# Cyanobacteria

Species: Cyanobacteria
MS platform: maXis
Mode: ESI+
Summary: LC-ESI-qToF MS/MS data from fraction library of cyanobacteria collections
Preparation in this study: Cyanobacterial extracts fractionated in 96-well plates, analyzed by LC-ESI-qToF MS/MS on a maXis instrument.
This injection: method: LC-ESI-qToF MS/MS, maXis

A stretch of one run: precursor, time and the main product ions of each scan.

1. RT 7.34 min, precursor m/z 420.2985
#m/e, rel. int. %
177.1185, 28
223.1751, 25
239.1495, 34
241.1242, 26
243.1187, 29
257.1788, 30
274.1756, 100
280.1199, 26
301.2157, 25
314.2274, 26
348.9651, 27
355.2802, 76
375.2103, 30
379.7578, 29

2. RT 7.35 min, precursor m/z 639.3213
#m/e, rel. int. %
177.0311, 42
311.2523, 44
448.2056, 44
474.2056, 52
537.2512, 56
547.2312, 100
548.2356, 61
549.2413, 61
565.2452, 48
569.3688, 40
575.4114, 50
621.2673, 44
621.3868, 62
623.3740, 50

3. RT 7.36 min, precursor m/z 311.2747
#m/e, rel. int. %
107.9706, 10
122.0493, 9
130.1609, 9
131.0805, 9
136.9976, 10
156.1385, 10
157.1051, 9
201.8561, 10
215.0674, 8
221.1873, 9
241.1952, 12
267.1230, 18
293.0983, 12
309.1967, 100

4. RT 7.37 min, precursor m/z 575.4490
#m/e, rel. int. %
109.1006, 38
147.1182, 50
211.0630, 35
263.1228, 36
307.1635, 45
308.1582, 41
363.6947, 40
373.1798, 36
391.1951, 33
397.3463, 100
397.7191, 41
401.2184, 43
411.2727, 33
555.3122, 42

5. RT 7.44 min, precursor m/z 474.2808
#m/e, rel. int. %
195.1490, 10
307.1534, 23
309.1992, 10
316.2142, 100
316.7162, 29
325.1650, 12
337.2339, 17
381.1938, 18
397.1721, 13
402.2923, 13
438.2719, 92
439.2742, 67
440.2719, 57
441.2710, 15

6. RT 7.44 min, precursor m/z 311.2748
#m/e, rel. int. %
101.9599, 14
105.0682, 28
119.0867, 16
128.1418, 13
149.1313, 14
173.1284, 13
200.1351, 15
223.2050, 24
251.2000, 62
253.1635, 15
263.1823, 14
278.2478, 14
297.2453, 28
309.1982, 100

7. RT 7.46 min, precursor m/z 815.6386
#m/e, rel. int. %
425.1761, 8
453.2061, 9
613.3143, 10
625.3193, 11
637.3177, 70
638.3207, 24
639.3251, 9
693.3851, 12
694.3958, 8
711.3856, 8
721.4166, 8
722.4249, 8
739.4171, 12
813.4960, 100

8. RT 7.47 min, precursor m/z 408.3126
#m/e, rel. int. %
95.0860, 38
109.1009, 37
161.0920, 41
185.0461, 73
198.1188, 43
235.1321, 38
240.1521, 38
243.0912, 36
253.1543, 42
282.1711, 37
291.2244, 38
307.1555, 100
337.2387, 67
356.6737, 43

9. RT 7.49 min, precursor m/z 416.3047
#m/e, rel. int. %
209.0135, 17
211.0666, 21
235.1303, 39
236.1278, 21
239.1659, 21
264.1649, 20
319.2248, 62
320.2242, 21
337.2366, 100
338.2362, 20
339.2336, 19
347.1201, 16
413.3194, 68
414.3250, 16

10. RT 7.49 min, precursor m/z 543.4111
#m/e, rel. int. %
105.0704, 18
161.0560, 15
161.9215, 15
164.1069, 15
215.0998, 14
243.1065, 15
251.0842, 15
399.2395, 17
416.2748, 100
417.2781, 17
448.8805, 14
460.2655, 15
474.2604, 23
482.5009, 16

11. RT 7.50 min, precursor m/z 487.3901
#m/e, rel. int. %
105.0662, 43
109.1008, 48
136.0722, 42
238.1206, 45
270.2814, 43
275.0402, 43
310.1624, 43
319.2260, 45
334.2447, 49
393.2610, 52
450.1897, 94
452.1904, 84
458.1628, 63
485.3237, 100

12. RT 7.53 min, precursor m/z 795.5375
#m/e, rel. int. %
219.1350, 35
225.1847, 25
251.2012, 39
303.2313, 28
319.2226, 25
453.2005, 27
537.3937, 23
569.4093, 29
601.4534, 24
623.3305, 23
693.3849, 100
694.3823, 47
721.4099, 73
722.4081, 41

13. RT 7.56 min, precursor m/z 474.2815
#m/e, rel. int. %
438.2749, 100
439.2769, 31
440.2724, 33
441.2751, 6

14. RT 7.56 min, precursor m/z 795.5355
#m/e, rel. int. %
343.2213, 34
438.2801, 39
440.2653, 25
474.2502, 61
476.2434, 44
509.2745, 50
581.2940, 16
582.2938, 27
583.2870, 19
693.3818, 100
694.3818, 48
721.4148, 60
722.4182, 48
723.4159, 19

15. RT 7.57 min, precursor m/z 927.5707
#m/e, rel. int. %
402.2955, 8
438.2743, 100
439.2768, 21
440.2703, 34
441.2747, 6
474.2509, 65
475.2534, 23
476.2481, 46
477.2508, 14
478.2445, 13

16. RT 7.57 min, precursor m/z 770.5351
#m/e, rel. int. %
319.2233, 48
320.2277, 8
402.2965, 13
438.2737, 100
439.2769, 23
440.2706, 28
441.2717, 7
474.2502, 76
475.2521, 19
476.2477, 46
477.2480, 10
478.2442, 6

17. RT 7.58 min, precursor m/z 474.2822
#m/e, rel. int. %
402.2966, 5
438.2763, 100
439.2788, 39
440.2741, 47
441.2748, 8

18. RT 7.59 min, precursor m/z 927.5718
#m/e, rel. int. %
402.3004, 5
438.2747, 100
439.2764, 21
440.2720, 35
441.2738, 8
474.2514, 62
475.2542, 19
476.2487, 46
477.2512, 14
478.2455, 9

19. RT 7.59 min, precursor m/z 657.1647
#m/e, rel. int. %
220.0381, 27
380.1017, 9
403.0742, 28
424.0950, 100
425.1004, 25
426.0930, 25
427.0993, 10
433.2360, 6
621.1475, 48
622.1453, 16
623.1431, 24
624.1423, 15
654.2649, 9
655.2870, 11

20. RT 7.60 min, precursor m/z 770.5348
#m/e, rel. int. %
319.2267, 34
320.2232, 10
402.2979, 14
403.2953, 6
438.2735, 100
439.2791, 28
440.2729, 20
441.2779, 7
453.7516, 4
474.2498, 76
475.2509, 26
476.2471, 55
477.2513, 10
478.2446, 13

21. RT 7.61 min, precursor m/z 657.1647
#m/e, rel. int. %
206.0229, 19
243.0514, 18
380.1029, 20
388.1205, 17
424.0929, 100
425.0956, 20
426.0952, 25
474.2568, 15
621.1471, 86
622.1449, 29
623.1436, 57
624.1445, 21
653.2621, 15
655.2784, 14

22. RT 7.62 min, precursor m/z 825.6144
#m/e, rel. int. %
374.3014, 100
375.3052, 24
376.3075, 5
402.2923, 4
438.2701, 10
439.2717, 5
440.2711, 4
474.2483, 9
475.2562, 4
476.2477, 7
633.2719, 3
822.4261, 3
822.4788, 3
823.5323, 4

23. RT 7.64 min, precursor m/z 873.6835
#m/e, rel. int. %
228.0687, 12
419.3133, 15
422.3015, 100
423.3080, 24
424.3129, 17
474.2517, 26
476.2430, 31
477.2407, 12
692.5200, 14
695.4561, 14
841.5920, 13
853.6176, 12
871.5552, 18
871.8823, 12

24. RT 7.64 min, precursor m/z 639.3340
#m/e, rel. int. %
276.1895, 15
396.1154, 30
398.1146, 30
399.1109, 15
404.2383, 15
407.2601, 12
418.2574, 12
432.2696, 100
433.2733, 18
525.2112, 12
547.2355, 15
559.3673, 22
559.4233, 20
561.2502, 12

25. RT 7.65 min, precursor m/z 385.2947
#m/e, rel. int. %
132.9855, 39
230.2139, 55
239.1347, 45
267.1587, 100
273.1796, 66
285.1707, 55
305.2531, 39
307.2175, 45
345.1791, 43
350.2234, 93
350.3381, 41
351.2216, 51
352.2182, 44
368.3582, 48

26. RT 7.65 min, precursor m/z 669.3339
#m/e, rel. int. %
374.2984, 64
458.2174, 22
491.2057, 26
518.2172, 26
525.2274, 24
533.2264, 24
577.2441, 100
577.3098, 24
578.2451, 38
579.2546, 25
605.2466, 23
619.2584, 23
651.2775, 55
667.3939, 35

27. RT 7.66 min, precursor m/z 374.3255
#m/e, rel. int. %
121.9590, 37
123.1245, 38
148.9876, 34
163.1136, 34
177.0864, 100
219.0168, 33
219.1345, 60
237.1504, 58
237.2178, 33
295.2158, 34
311.1053, 36
313.0073, 33
333.3856, 36
335.7300, 37

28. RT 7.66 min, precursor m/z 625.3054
#m/e, rel. int. %
395.1892, 42
487.2103, 48
488.1781, 35
489.2241, 37
505.2281, 36
518.2240, 34
523.2296, 39
533.2162, 100
534.2283, 74
552.2371, 44
579.2122, 42
607.2552, 41
622.3745, 37
623.2817, 77

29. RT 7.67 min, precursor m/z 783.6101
#m/e, rel. int. %
110.9774, 73
140.0826, 84
175.1135, 100
290.1443, 75
326.2038, 81
355.1562, 89
393.1022, 72
476.2395, 73
498.0023, 73
537.2872, 78
569.2919, 81
707.3101, 81
779.4785, 73
781.5033, 97

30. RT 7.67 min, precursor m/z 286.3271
#m/e, rel. int. %
61.0445, 47
109.0984, 52
113.0565, 45
139.0833, 51
141.0194, 44
157.0999, 47
172.9160, 45
187.0272, 56
217.1944, 46
220.9326, 76
225.1235, 46
229.2092, 52
267.1625, 100
268.7059, 60

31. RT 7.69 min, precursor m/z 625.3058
#m/e, rel. int. %
133.0793, 52
374.3076, 53
448.2127, 55
457.3306, 66
496.2444, 65
508.2539, 53
517.2253, 62
533.2141, 94
553.2348, 100
553.2690, 59
561.2069, 54
566.2584, 58
607.2566, 76
623.2928, 57

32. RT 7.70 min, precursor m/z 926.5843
#m/e, rel. int. %
225.0933, 41
249.1034, 37
273.1806, 65
357.2141, 42
385.1982, 39
475.3340, 37
503.2743, 37
581.2826, 40
591.3597, 38
639.2946, 42
790.0546, 39
922.0089, 100
923.0163, 79
924.0213, 72

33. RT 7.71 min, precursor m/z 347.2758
#m/e, rel. int. %
93.0742, 45
135.1194, 46
243.1930, 61
248.1028, 46
257.2061, 58
262.0949, 45
267.1575, 46
273.1780, 69
281.9013, 50
285.1667, 57
300.2870, 45
303.1819, 100
345.1731, 56
345.2787, 81

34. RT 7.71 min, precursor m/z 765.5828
#m/e, rel. int. %
148.0151, 54
158.9666, 62
193.0524, 57
195.0986, 55
211.2086, 62
235.1045, 48
251.0900, 52
251.9707, 54
301.1602, 59
324.2300, 55
343.1999, 51
761.5925, 52
763.4157, 54
763.4599, 100

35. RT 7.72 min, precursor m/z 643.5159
#m/e, rel. int. %
135.0523, 70
145.0640, 68
319.2297, 68
347.2583, 64
365.2494, 70
507.2122, 66
544.2346, 68
551.2683, 67
560.4114, 73
562.2690, 73
619.5183, 68
640.2812, 100
640.8802, 70
641.4193, 79

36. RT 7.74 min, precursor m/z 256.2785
#m/e, rel. int. %
102.0885, 100
103.0743, 74
110.0674, 84
116.1097, 86
130.1344, 93
135.1103, 67
156.1388, 91
159.1676, 67
162.9640, 88
163.1470, 66
200.1998, 74
215.1785, 86
223.9340, 71
241.1583, 91

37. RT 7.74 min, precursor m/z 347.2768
#m/e, rel. int. %
60.9560, 85
187.1201, 64
199.1339, 66
226.1913, 52
231.1936, 82
240.1302, 69
268.2238, 61
294.2103, 52
303.1811, 54
311.2042, 100
312.1458, 66
321.1449, 66
329.2419, 70
345.2819, 58

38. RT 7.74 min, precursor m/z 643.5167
#m/e, rel. int. %
158.9567, 39
235.0926, 33
314.0934, 39
319.2281, 100
324.1874, 34
347.2942, 41
366.0605, 35
374.2472, 35
479.3275, 38
537.2606, 37
552.4098, 34
561.4373, 35
566.2531, 38
641.4070, 35

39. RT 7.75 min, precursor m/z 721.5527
#m/e, rel. int. %
183.1905, 20
197.0190, 21
214.9246, 32
242.1515, 22
381.1749, 28
424.2147, 21
430.8195, 22
463.1562, 24
482.2383, 26
558.3949, 27
576.1805, 25
599.4478, 22
719.3986, 100
719.7253, 22

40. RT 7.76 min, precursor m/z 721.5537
#m/e, rel. int. %
162.1393, 26
191.1355, 26
217.1068, 26
246.9759, 29
327.2838, 26
370.0660, 30
384.1924, 26
391.2859, 31
392.0895, 35
590.9795, 30
653.4447, 40
670.0380, 26
682.3192, 28
719.3981, 100

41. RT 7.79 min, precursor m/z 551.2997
#m/e, rel. int. %
195.1297, 24
435.2379, 52
436.2210, 31
449.2321, 28
460.2221, 37
461.2343, 47
462.2281, 46
463.2169, 27
495.2809, 28
522.2470, 25
523.2722, 73
524.2744, 25
533.2537, 100
534.2559, 52

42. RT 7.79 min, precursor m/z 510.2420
#m/e, rel. int. %
113.0547, 11
306.0089, 9
389.8113, 9
400.2694, 17
436.2559, 47
437.2619, 23
438.2615, 10
472.2376, 100
473.2423, 14
474.2322, 60
475.2362, 16
476.2329, 11
508.2099, 52
508.3495, 10

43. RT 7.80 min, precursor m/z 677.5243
#m/e, rel. int. %
101.0596, 17
151.1091, 16
185.1138, 19
240.0009, 16
259.1541, 15
287.1526, 19
323.2209, 16
347.2525, 37
351.3081, 17
352.2589, 100
353.2691, 29
379.2542, 17
635.2929, 16
674.9005, 17

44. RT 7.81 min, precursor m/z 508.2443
#m/e, rel. int. %
436.2589, 18
437.2620, 3
438.2565, 7
472.2359, 100
473.2385, 34
474.2323, 55
475.2350, 9
476.2300, 11

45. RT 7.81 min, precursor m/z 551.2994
#m/e, rel. int. %
451.2498, 21
452.2451, 18
461.2353, 26
462.2344, 17
463.2118, 25
464.2144, 21
495.2756, 17
508.2440, 18
523.2691, 46
524.2745, 23
533.2525, 100
534.2549, 35
535.2725, 18
536.2466, 19

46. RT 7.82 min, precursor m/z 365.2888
#m/e, rel. int. %
116.0754, 72
143.0835, 56
156.1413, 62
215.0676, 58
223.0295, 59
233.1071, 85
235.1567, 56
285.1323, 56
297.8676, 56
315.1879, 68
326.1577, 69
359.2269, 76
360.2613, 67
363.2445, 100

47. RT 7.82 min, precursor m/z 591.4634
#m/e, rel. int. %
131.0806, 5
210.0563, 3
243.1932, 4
299.2295, 5
311.2709, 3
411.3613, 100
412.3647, 31
413.3609, 7
429.3731, 10
430.3698, 4
449.2345, 4
490.2213, 4
525.3011, 5
589.4293, 9

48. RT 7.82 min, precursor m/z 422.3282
#m/e, rel. int. %
124.9291, 79
159.1149, 68
210.1487, 73
235.0468, 73
273.1848, 77
307.1516, 77
325.2777, 68
345.2720, 83
352.1252, 86
363.2063, 68
379.7541, 100
381.2060, 73
384.7582, 67
419.2745, 74

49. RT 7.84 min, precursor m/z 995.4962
#m/e, rel. int. %
436.2577, 46
437.2623, 24
438.2569, 13
472.2334, 81
473.2388, 46
474.2304, 53
475.2422, 21
476.2309, 13
508.2126, 100
509.2148, 26
510.2105, 92
511.2137, 22
512.2087, 34
513.2211, 8

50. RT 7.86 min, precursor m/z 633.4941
#m/e, rel. int. %
226.9437, 90
229.0323, 62
261.0656, 79
291.1634, 66
319.2267, 63
320.2270, 100
340.2906, 66
388.1042, 69
465.1768, 75
475.2151, 64
478.2135, 64
575.2648, 81
611.2208, 74
630.3644, 92

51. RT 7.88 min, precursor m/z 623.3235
#m/e, rel. int. %
293.1739, 23
371.1960, 12
435.2105, 11
473.1900, 10
517.2555, 24
518.2642, 22
533.2596, 21
551.2560, 10
561.2502, 100
562.2548, 61
563.2582, 18
569.4888, 10
573.2496, 14
619.5847, 10

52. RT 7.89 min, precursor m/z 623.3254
#m/e, rel. int. %
293.1767, 26
311.1846, 13
371.1928, 15
473.1872, 7
489.2214, 7
517.2604, 7
518.2680, 8
533.2532, 13
543.2375, 7
551.2622, 8
561.2500, 100
562.2498, 62
563.2586, 24
564.2538, 13

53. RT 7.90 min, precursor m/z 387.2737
#m/e, rel. int. %
124.0541, 36
135.8353, 34
199.1507, 30
218.1178, 41
257.1487, 55
258.1575, 63
276.1700, 31
282.1155, 32
283.0858, 39
299.1592, 100
300.1604, 88
300.1856, 37
385.2452, 53
385.3023, 43

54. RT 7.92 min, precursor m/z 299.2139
#m/e, rel. int. %
149.1295, 50
150.1344, 34
153.1278, 37
155.1027, 38
155.1826, 29
205.1945, 36
220.2137, 61
223.2044, 43
233.1896, 35
237.2207, 62
238.2246, 82
251.1996, 57
256.2318, 31
297.2981, 100

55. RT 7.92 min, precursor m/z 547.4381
#m/e, rel. int. %
293.1771, 100
294.1811, 26
295.1839, 7
311.1878, 63
312.1904, 11
329.2013, 8
401.3375, 3
412.2812, 3
464.3077, 3
476.2078, 5
493.2650, 6
521.2565, 9
522.2483, 4
545.4006, 6

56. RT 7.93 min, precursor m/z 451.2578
#m/e, rel. int. %
131.0349, 47
192.9668, 73
199.0888, 47
239.1471, 61
240.1485, 48
245.2259, 100
374.2585, 48
387.2392, 50
407.3245, 48
414.2466, 50
420.4064, 49
430.3029, 49
448.2654, 66
449.2999, 52

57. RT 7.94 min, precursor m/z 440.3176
#m/e, rel. int. %
222.0405, 4
226.1880, 5
227.2549, 5
243.7581, 5
251.1246, 4
293.1740, 9
311.1967, 6
371.1957, 5
371.2513, 14
404.3112, 100
405.3148, 20
437.3008, 11
438.1911, 5
438.2930, 5

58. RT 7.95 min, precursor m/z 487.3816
#m/e, rel. int. %
119.0860, 50
192.1077, 52
383.2599, 49
385.1957, 49
418.2226, 90
432.2413, 69
452.2514, 57
455.4436, 51
473.4405, 61
485.1089, 100
485.2440, 65
485.2962, 71
485.3368, 95
485.3828, 57

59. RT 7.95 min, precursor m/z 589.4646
#m/e, rel. int. %
173.0757, 9
293.1776, 33
309.2056, 12
311.1876, 32
411.3572, 10
420.2633, 10
449.1410, 9
467.3738, 10
479.2439, 11
531.4168, 10
547.3961, 13
587.2202, 11
587.3190, 100
587.4186, 16

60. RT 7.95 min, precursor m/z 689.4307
#m/e, rel. int. %
152.0840, 11
175.1030, 10
235.1263, 13
345.2381, 12
353.2667, 12
363.2473, 13
369.2465, 11
431.2982, 11
433.2348, 18
569.4375, 100
570.4381, 56
571.4470, 12
686.4290, 10
687.3803, 11
